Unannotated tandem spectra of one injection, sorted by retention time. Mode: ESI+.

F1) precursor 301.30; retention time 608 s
75.0245 = 729
76.0260 = 46
117.0693 = 53
242.2329 = 156
243.2394 = 46
256.2067 = 46
286.2169 = 1000
286.2431 = 53
287.2200 = 300
288.2201 = 86

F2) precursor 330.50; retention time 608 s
75.0245 = 1000
76.0248 = 80
117.0724 = 199
242.2285 = 66
286.2169 = 257
287.2224 = 57
328.2654 = 71

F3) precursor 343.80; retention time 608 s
75.0245 = 1000
76.0260 = 45
117.0724 = 248
230.2127 = 46
242.2307 = 99
286.2169 = 705
287.2200 = 246
288.2249 = 42

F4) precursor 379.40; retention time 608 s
73.0475 = 640
75.0258 = 789
117.0693 = 325
118.0297 = 194
250.9664 = 180
256.2067 = 345
266.9995 = 1000
267.0157 = 159
267.9938 = 361
268.9923 = 150
281.0454 = 180
286.2192 = 561
287.2176 = 210
328.2603 = 259
355.0575 = 381
355.0735 = 305
356.0682 = 194
368.2519 = 257

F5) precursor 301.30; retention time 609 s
75.0245 = 1000
76.0260 = 68
77.0206 = 46
117.0739 = 68
172.8573 = 46
242.2285 = 122
243.2306 = 46
258.1838 = 61
286.2144 = 943
286.2240 = 873
287.2152 = 291
288.2105 = 83

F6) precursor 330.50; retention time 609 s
75.0245 = 1000
76.0248 = 46
117.0724 = 132
286.2168 = 152
328.2628 = 45

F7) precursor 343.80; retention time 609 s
75.0258 = 977
76.0273 = 76
117.0724 = 289
230.2084 = 55
242.2285 = 116
286.2192 = 1000
287.2224 = 259
288.2153 = 59
288.2273 = 50
328.2603 = 60

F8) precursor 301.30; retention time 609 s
75.0256 = 845
76.0258 = 51
117.0720 = 64
118.0309 = 44
131.9258 = 44
242.2278 = 148
243.2277 = 64
256.2037 = 44
258.1831 = 57
286.2208 = 1000
287.2192 = 333
288.2169 = 82

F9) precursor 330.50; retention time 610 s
75.0243 = 1000
76.0271 = 56
117.0720 = 159
242.2278 = 42
286.2184 = 177
287.2216 = 45
328.2645 = 48

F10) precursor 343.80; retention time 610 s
75.0256 = 1000
76.0246 = 52
117.0736 = 228
230.2121 = 50
242.2300 = 136
286.2161 = 868
287.2240 = 191
288.2217 = 57
328.2671 = 55

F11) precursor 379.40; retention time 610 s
73.0449 = 1000
75.0268 = 691
117.0690 = 286
118.0278 = 220
149.0236 = 146
250.9635 = 189
256.2128 = 477
257.2117 = 146
266.9942 = 999
267.0172 = 156
267.9977 = 359
268.9962 = 204
281.0493 = 161
286.2161 = 626
287.2192 = 146
328.2722 = 357
355.0645 = 325
368.2482 = 221

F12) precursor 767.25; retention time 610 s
283.0582 = 237
285.0432 = 337
287.0447 = 228
328.2671 = 622
336.0511 = 561
338.0451 = 1000
340.0423 = 792
342.0429 = 405
346.2715 = 239
389.0513 = 236
391.0487 = 534
393.0484 = 460
395.0504 = 229
444.0532 = 406
446.0529 = 542
448.0511 = 312
497.0485 = 228
499.0537 = 229

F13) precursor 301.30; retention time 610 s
75.0242 = 833
76.0245 = 62
77.0215 = 43
117.0704 = 43
133.9260 = 43
242.2257 = 157
243.2256 = 43
256.2038 = 43
286.1995 = 146
286.2186 = 1000
286.2424 = 45
287.2217 = 235
288.2098 = 99

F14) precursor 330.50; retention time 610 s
75.0255 = 1000
76.0257 = 71
117.0720 = 176
242.2301 = 57
286.2186 = 237
287.2217 = 61
328.2673 = 59

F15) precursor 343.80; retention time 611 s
75.0255 = 1000
76.0245 = 56
117.0720 = 240
230.2121 = 41
242.2301 = 97
286.2162 = 671
287.2217 = 173
288.2194 = 61

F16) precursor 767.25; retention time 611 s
283.0488 = 222
285.0409 = 358
287.0401 = 250
328.2596 = 750
336.0513 = 470
338.0504 = 1000
340.0451 = 635
342.0379 = 268
346.2770 = 268
389.0544 = 212
391.0490 = 303
393.0543 = 302
444.0506 = 297
446.0503 = 379
448.0544 = 267
497.0521 = 173
499.0478 = 263
501.0444 = 173

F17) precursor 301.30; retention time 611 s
75.0246 = 1000
76.0236 = 63
76.0273 = 76
117.0738 = 76
242.2215 = 101
242.2259 = 176
242.2303 = 176
242.2391 = 101
258.1879 = 76
286.1996 = 136
286.2163 = 883
286.2211 = 939
286.2306 = 499
287.2075 = 127
287.2147 = 164
287.2194 = 191
287.2266 = 241
287.2314 = 151

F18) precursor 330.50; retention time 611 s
75.0246 = 1000
76.0261 = 57
117.0723 = 140
242.2259 = 43
242.2303 = 42
286.2187 = 212
287.2075 = 43
287.2170 = 166
287.2242 = 148
328.2622 = 51
328.2673 = 52

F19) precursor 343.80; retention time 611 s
75.0258 = 1000
76.0248 = 75
117.0723 = 241
230.2081 = 55
230.2123 = 49
242.2303 = 120
286.2211 = 643
287.2194 = 238
287.2386 = 42
288.2219 = 41

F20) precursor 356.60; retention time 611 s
75.0246 = 1000
75.0270 = 832
117.0708 = 264
117.0738 = 210
118.0296 = 212
118.0358 = 176
181.1587 = 154
182.1853 = 172
182.1872 = 172
182.1929 = 258
183.1729 = 154
256.1972 = 244
256.2062 = 385
256.2108 = 316
256.2153 = 368
257.2051 = 137
274.2198 = 154
286.2163 = 154

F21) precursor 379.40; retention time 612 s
73.0475 = 603
75.0246 = 1000
75.0307 = 197
117.0738 = 414
118.0327 = 217
256.2085 = 580
267.0013 = 810
268.0002 = 168
268.9941 = 184
281.0472 = 201
283.2602 = 235
286.2211 = 573
287.2266 = 201
328.2647 = 306
328.2750 = 322
355.0700 = 201
355.0780 = 235
368.2565 = 235

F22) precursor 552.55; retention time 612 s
75.0270 = 303
117.0723 = 500
179.0405 = 131
281.0543 = 147
286.2139 = 1000
287.2170 = 246
328.2699 = 370
329.2647 = 131
346.2770 = 558
358.1439 = 476
358.1572 = 478
359.1456 = 181
393.1185 = 181
403.1378 = 165
436.1792 = 421
437.1784 = 213
438.1699 = 248
439.1773 = 165

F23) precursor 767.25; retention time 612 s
283.0560 = 281
285.0434 = 465
287.0426 = 328
328.2647 = 698
336.0487 = 605
338.0453 = 1000
340.0478 = 764
342.0379 = 351
346.2770 = 390
389.0543 = 235
391.0517 = 463
393.0514 = 379
444.0534 = 466
446.0530 = 553
448.0482 = 370
497.0549 = 240
499.0569 = 304
501.0567 = 261

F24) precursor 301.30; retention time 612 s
75.0259 = 771
75.0320 = 119
76.0262 = 65
77.0244 = 65
88.0557 = 40
117.0709 = 40
121.0261 = 73
131.9230 = 40
213.0532 = 57
242.2326 = 154
243.2325 = 49
258.1925 = 65
286.2188 = 1000
286.2427 = 44
287.2244 = 242
288.2125 = 49

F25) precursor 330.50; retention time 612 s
75.0247 = 1000
76.0250 = 47
117.0724 = 139
286.2164 = 158
287.2196 = 42
328.2649 = 50

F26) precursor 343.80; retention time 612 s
75.0259 = 791
76.0262 = 47
117.0740 = 212
230.2125 = 58
242.2304 = 120
286.2188 = 1000
287.2220 = 843
288.2125 = 59
328.2674 = 41

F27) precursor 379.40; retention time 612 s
73.0465 = 498
75.0247 = 993
117.0740 = 534
118.0298 = 250
149.0240 = 150
256.2109 = 304
266.9992 = 1000
267.9981 = 240
268.9966 = 188
281.0497 = 138
283.2627 = 266
286.2188 = 923
287.2267 = 200
328.2649 = 442
329.2675 = 138
355.0622 = 359
355.0728 = 333
368.2647 = 254

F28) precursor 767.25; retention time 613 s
283.0467 = 276
285.0460 = 339
287.0403 = 222
328.2623 = 637
336.0515 = 382
338.0506 = 1000
340.0453 = 754
342.0432 = 293
346.2771 = 233
389.0628 = 190
391.0546 = 392
393.0515 = 364
395.0451 = 224
444.0565 = 400
446.0532 = 344
448.0364 = 191
448.0483 = 259
499.0539 = 312

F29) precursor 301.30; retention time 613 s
71.0861 = 43
75.0258 = 821
76.0248 = 55
88.0595 = 55
117.0739 = 55
121.0291 = 92
131.9277 = 67
213.0513 = 67
242.2263 = 137
258.1837 = 49
286.2192 = 1000
287.2247 = 331
288.2129 = 61

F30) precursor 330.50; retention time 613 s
75.0245 = 1000
76.0248 = 58
117.0723 = 155
242.2307 = 50
286.2168 = 188
287.2200 = 114
287.2247 = 99
328.2654 = 54

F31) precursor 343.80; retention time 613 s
75.0258 = 1000
76.0260 = 51
76.0285 = 42
117.0723 = 209
230.2063 = 53
230.2106 = 72
242.2285 = 129
286.2192 = 846
287.2200 = 247
287.2271 = 174
288.2153 = 70
288.2272 = 53
328.2628 = 44
328.2679 = 46

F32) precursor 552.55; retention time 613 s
75.0245 = 222
117.0739 = 406
133.0854 = 111
224.9780 = 111
286.2144 = 1000
287.2247 = 205
288.2272 = 126
328.2679 = 352
346.2777 = 304
358.1446 = 584
359.1490 = 158
368.2654 = 126
393.1110 = 158
403.1500 = 142
436.1831 = 224
438.1620 = 175
438.1827 = 208
441.8131 = 142

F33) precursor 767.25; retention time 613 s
283.0471 = 262
285.0463 = 288
328.2603 = 622
336.0520 = 524
338.0460 = 1000
340.0485 = 797
342.0438 = 292
346.2724 = 278
389.0496 = 242
391.0526 = 531
393.0411 = 388
395.0431 = 229
444.0603 = 447
446.0511 = 555
448.0373 = 292
448.0493 = 280
499.0582 = 229
501.0453 = 239

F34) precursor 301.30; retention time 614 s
75.0257 = 823
76.0272 = 53
88.0568 = 70
121.0290 = 78
131.9309 = 113
133.9247 = 53
172.8608 = 53
213.0491 = 53
242.2240 = 177
243.2305 = 44
258.1837 = 44
281.0453 = 70
286.2215 = 1000
287.2079 = 204
287.2199 = 365
288.2152 = 78
288.2271 = 53

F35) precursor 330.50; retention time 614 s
75.0244 = 1000
76.0259 = 64
117.0722 = 155
242.2328 = 44
286.2191 = 207
287.2175 = 80
328.2653 = 56

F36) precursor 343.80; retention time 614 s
75.0257 = 997
76.0247 = 44
117.0722 = 230
230.2126 = 68
242.2262 = 142
286.2167 = 1000
287.2199 = 256
288.2152 = 61
328.2653 = 59

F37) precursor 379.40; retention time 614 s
73.0450 = 515
75.0244 = 1000
117.0692 = 681
118.0296 = 231
250.9685 = 184
256.2088 = 361
266.9994 = 965
267.9937 = 216
268.9898 = 184
274.2155 = 216
281.0476 = 200
283.2606 = 262
286.2215 = 796
287.2246 = 216
328.2602 = 554
355.0680 = 389
356.0708 = 200
368.2572 = 343

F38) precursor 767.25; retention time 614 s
283.0517 = 303
285.0415 = 410
328.2628 = 977
329.2679 = 254
336.0493 = 636
338.0537 = 1000
340.0458 = 836
342.0437 = 447
346.2724 = 292
391.0497 = 589
393.0550 = 496
395.0514 = 319
442.0592 = 251
444.0633 = 618
446.0511 = 568
448.0463 = 452
497.0529 = 295
499.0550 = 430

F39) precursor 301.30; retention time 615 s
69.0685 = 41
71.0840 = 51
74.0408 = 51
75.0248 = 982
76.0263 = 41
88.0571 = 71
89.0593 = 41
121.0262 = 71
131.9328 = 71
133.9283 = 51
213.0515 = 51
242.2242 = 246
243.2285 = 61
258.1839 = 61
286.2145 = 1000
286.2408 = 139
287.2177 = 377
288.2154 = 71

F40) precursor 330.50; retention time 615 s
75.0248 = 1000
76.0263 = 59
117.0726 = 151
242.2286 = 45
286.2169 = 193
287.2153 = 43
287.2249 = 49
328.2629 = 57

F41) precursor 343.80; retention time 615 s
75.0260 = 1000
117.0711 = 244
230.2086 = 44
242.2308 = 116
286.2169 = 764
287.2153 = 609
288.2202 = 57
328.2654 = 42

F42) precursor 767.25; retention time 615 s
285.0417 = 320
328.2654 = 835
336.0546 = 528
338.0486 = 1000
340.0407 = 900
342.0386 = 431
346.2725 = 426
391.0470 = 477
393.0467 = 637
395.0431 = 281
444.0484 = 413
446.0480 = 552
448.0492 = 442
497.0528 = 364
499.0612 = 353
501.0546 = 283

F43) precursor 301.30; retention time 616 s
75.0258 = 513
242.2197 = 104
242.2263 = 197
242.2306 = 144
242.2350 = 110
242.2416 = 63
286.1858 = 41
286.2168 = 1000
286.2383 = 95
287.2127 = 219
287.2175 = 201
287.2247 = 226
288.2176 = 62
288.2224 = 90

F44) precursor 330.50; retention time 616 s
75.0246 = 1000
76.0260 = 54
117.0724 = 173
242.2263 = 49
242.2306 = 47
242.2350 = 42
286.2168 = 201
287.2223 = 54
328.2654 = 57

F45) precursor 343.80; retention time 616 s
75.0246 = 1000
76.0260 = 47
117.0708 = 180
230.2105 = 40
242.2263 = 73
286.2192 = 608
287.2223 = 442
287.2390 = 83
288.2152 = 48

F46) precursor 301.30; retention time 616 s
75.0257 = 781
76.0272 = 83
77.0217 = 41
88.0542 = 50
242.2304 = 168
258.1835 = 67
286.1927 = 55
286.2213 = 1000
287.2244 = 257
288.2221 = 67

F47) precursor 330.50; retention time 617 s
75.0245 = 1000
76.0260 = 57
117.0722 = 129
242.2282 = 47
286.2165 = 185
287.2196 = 45
287.2244 = 43
328.2625 = 58
328.2701 = 42

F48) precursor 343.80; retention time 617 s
75.0257 = 1000
76.0260 = 68
117.0722 = 249
230.2060 = 46
230.2103 = 55
230.2146 = 53
242.2238 = 103
242.2282 = 122
286.2165 = 909
287.2077 = 136
287.2173 = 809
287.2388 = 47
288.2102 = 49
288.2150 = 55
288.2221 = 65
328.2625 = 59
328.2676 = 58

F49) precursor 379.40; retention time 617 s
73.0438 = 1000
75.0245 = 801
75.0294 = 411
117.0692 = 360
250.9594 = 181
250.9706 = 159
256.2019 = 182
266.9992 = 948
267.9958 = 273
268.9943 = 192
281.0450 = 139
286.2213 = 581
287.2149 = 138
328.2625 = 502
355.0650 = 511
356.0625 = 182
365.3096 = 329
368.2542 = 363

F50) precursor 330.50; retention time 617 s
75.0249 = 1000
76.0251 = 53
117.0712 = 118
286.2198 = 158
328.2660 = 42

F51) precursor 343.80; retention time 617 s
75.0249 = 983
76.0239 = 53
76.0264 = 58
117.0712 = 226
230.2111 = 52
242.2312 = 147
242.2356 = 109
286.2198 = 1000
286.2341 = 146
287.2205 = 903
288.2086 = 49
288.2134 = 63
288.2182 = 86
288.2230 = 58
288.2278 = 47
328.2660 = 40

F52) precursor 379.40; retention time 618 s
73.0466 = 517
75.0249 = 887
117.0743 = 373
118.0332 = 159
250.9691 = 146
256.2094 = 392
267.0023 = 1000
267.9966 = 271
268.9905 = 146
281.0482 = 186
286.2126 = 527
286.2221 = 526
287.2229 = 159
328.2608 = 213
328.2711 = 252
355.0687 = 269
365.3133 = 243
368.2606 = 189

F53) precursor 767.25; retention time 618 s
285.0493 = 375
328.2634 = 568
329.2660 = 299
336.0526 = 521
338.0491 = 1000
340.0464 = 860
342.0496 = 294
346.2783 = 376
391.0504 = 466
393.0557 = 394
395.0437 = 304
444.0580 = 471
446.0517 = 585
448.0529 = 363
497.0536 = 369
499.0493 = 290
499.0620 = 290
501.0522 = 321

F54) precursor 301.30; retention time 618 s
75.0258 = 483
242.2200 = 138
286.2195 = 1000
287.2203 = 323
288.2204 = 81

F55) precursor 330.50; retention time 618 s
75.0246 = 1000
76.0249 = 55
117.0725 = 142
242.2265 = 48
286.2171 = 184
287.2203 = 46
287.2251 = 45
328.2607 = 43
328.2658 = 52

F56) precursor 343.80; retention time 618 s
75.0246 = 1000
76.0261 = 65
117.0709 = 244
230.2108 = 50
230.2151 = 49
242.2287 = 153
242.2331 = 112
286.2171 = 843
287.2059 = 147
287.2203 = 663
287.2442 = 60
288.2132 = 61
288.2204 = 67
288.2252 = 52
328.2658 = 58

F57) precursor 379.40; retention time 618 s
73.0451 = 938
75.0258 = 750
117.0725 = 440
118.0359 = 165
250.9644 = 253
256.2069 = 251
266.9975 = 1000
267.0159 = 195
267.9941 = 402
268.9879 = 190
269.0041 = 203
281.0457 = 154
286.2171 = 686
287.2251 = 238
328.2632 = 457
355.0632 = 406
356.0766 = 226
368.2469 = 290

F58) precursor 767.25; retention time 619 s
283.0497 = 234
285.0514 = 284
287.0410 = 231
328.2607 = 493
336.0498 = 488
338.0490 = 1000
340.0436 = 766
342.0416 = 327
346.2728 = 314
391.0530 = 454
393.0499 = 456
442.0568 = 243
444.0579 = 496
446.0516 = 486
448.0498 = 324
497.0535 = 277
499.0461 = 317
501.0491 = 249

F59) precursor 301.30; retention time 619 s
73.0632 = 41
75.0258 = 754
75.0307 = 180
76.0249 = 71
77.0194 = 61
87.0434 = 41
117.0694 = 51
131.9246 = 51
149.0206 = 61
172.8573 = 51
242.2307 = 163
243.2372 = 51
258.1815 = 71
286.2169 = 1000
286.2383 = 113
287.2128 = 220
287.2271 = 205
288.2201 = 61

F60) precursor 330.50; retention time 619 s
75.0246 = 1000
76.0261 = 56
117.0724 = 128
242.2307 = 42
286.2192 = 163
287.2224 = 48
328.2628 = 43
328.2680 = 45

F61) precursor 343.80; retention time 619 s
75.0258 = 1000
76.0249 = 74
117.0739 = 212
230.2085 = 58
242.2285 = 127
286.2169 = 909
287.2200 = 219
288.2177 = 69
328.2680 = 45

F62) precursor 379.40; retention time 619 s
73.0464 = 707
75.0246 = 1000
117.0709 = 330
118.0298 = 237
250.9709 = 182
256.2090 = 466
267.0041 = 813
267.9961 = 273
268.9946 = 182
274.2156 = 152
281.0501 = 152
286.2192 = 667
287.2152 = 228
328.2578 = 309
328.2731 = 339
329.2654 = 152
355.0681 = 325
368.2600 = 243

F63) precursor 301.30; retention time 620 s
73.0630 = 49
74.0404 = 55
75.0243 = 787
76.0234 = 70
76.0283 = 76
88.0540 = 49
117.0674 = 49
242.2277 = 142
243.2364 = 42
258.1784 = 49
286.2159 = 1000
286.2422 = 47
287.2214 = 259
288.2096 = 42
288.2167 = 70

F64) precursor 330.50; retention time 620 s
75.0243 = 1000
76.0258 = 51
117.0720 = 145
286.2159 = 163
287.2119 = 85
287.2166 = 138
287.2286 = 98
287.2334 = 50
328.2618 = 45
328.2669 = 47

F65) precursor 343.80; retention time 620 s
75.0243 = 1000
76.0258 = 66
117.0720 = 252
230.2077 = 43
242.2299 = 126
286.2183 = 940
287.2166 = 522
288.2191 = 52

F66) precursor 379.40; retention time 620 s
73.0461 = 547
75.0268 = 1000
117.0735 = 391
118.0293 = 267
149.0270 = 162
256.2104 = 542
257.2048 = 181
266.9940 = 714
267.9906 = 162
274.2147 = 199
281.0515 = 254
286.2183 = 664
287.2166 = 271
328.2669 = 420
329.2643 = 217
355.0590 = 365
355.0696 = 438
368.2588 = 289

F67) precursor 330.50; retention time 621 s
75.0245 = 1000
76.0248 = 54
117.0723 = 152
242.2284 = 42
286.2191 = 197
287.2223 = 46
328.2627 = 45
328.2679 = 50

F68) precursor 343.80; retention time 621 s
75.0258 = 1000
76.0260 = 70
117.0708 = 188
230.2126 = 53
242.2262 = 117
286.2167 = 814
287.2246 = 395
288.2224 = 49

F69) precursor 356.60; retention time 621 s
73.0439 = 88
74.0406 = 88
75.0245 = 1000
117.0723 = 266
118.0297 = 329
121.0974 = 71
180.1787 = 124
181.1570 = 124
182.1912 = 354
256.2066 = 435
266.9925 = 88
267.0063 = 142
274.2132 = 213
284.1967 = 124
284.2062 = 195
286.2144 = 142
342.2446 = 88
352.2747 = 107

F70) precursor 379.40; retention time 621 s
73.0451 = 954
75.0197 = 169
75.0245 = 649
117.0708 = 456
118.0312 = 192
250.9641 = 180
256.2066 = 216
266.9971 = 1000
268.0030 = 298
281.0405 = 181
281.0524 = 228
286.2144 = 676
287.2271 = 168
328.2704 = 410
355.0627 = 385
355.0733 = 409
356.0681 = 168
368.2571 = 269

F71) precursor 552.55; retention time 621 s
75.0258 = 282
117.0723 = 484
133.0822 = 132
177.0437 = 132
286.2024 = 243
286.2191 = 1000
287.2175 = 214
328.2679 = 436
340.0431 = 115
346.2750 = 578
347.2704 = 132
358.1392 = 334
378.0908 = 132
393.1136 = 148
403.1527 = 198
436.1682 = 364
437.1704 = 132
438.1707 = 181

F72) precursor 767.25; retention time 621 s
285.0462 = 352
328.2653 = 521
336.0493 = 509
338.0511 = 1000
340.0483 = 664
342.0385 = 276
342.0489 = 286
346.2723 = 192
389.0578 = 201
391.0524 = 456
393.0521 = 450
395.0486 = 220
442.0620 = 173
444.0572 = 418
446.0479 = 448
448.0461 = 289
497.0591 = 213
499.0548 = 222

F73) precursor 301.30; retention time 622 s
73.0633 = 152
73.0657 = 143
74.0408 = 55
75.0259 = 1000
76.0274 = 78
117.0725 = 70
242.2197 = 101
242.2241 = 117
242.2285 = 109
242.2328 = 117
242.2372 = 78
286.2143 = 793
286.2215 = 802
286.2382 = 147
287.2079 = 94
287.2175 = 206
287.2223 = 268
287.2270 = 154

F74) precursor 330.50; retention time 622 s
75.0247 = 1000
76.0262 = 59
117.0725 = 140
242.2285 = 53
286.2191 = 197
287.2198 = 51
328.2678 = 50

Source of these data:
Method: in-house method, reversed-phase LC-HRMS
Run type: blank
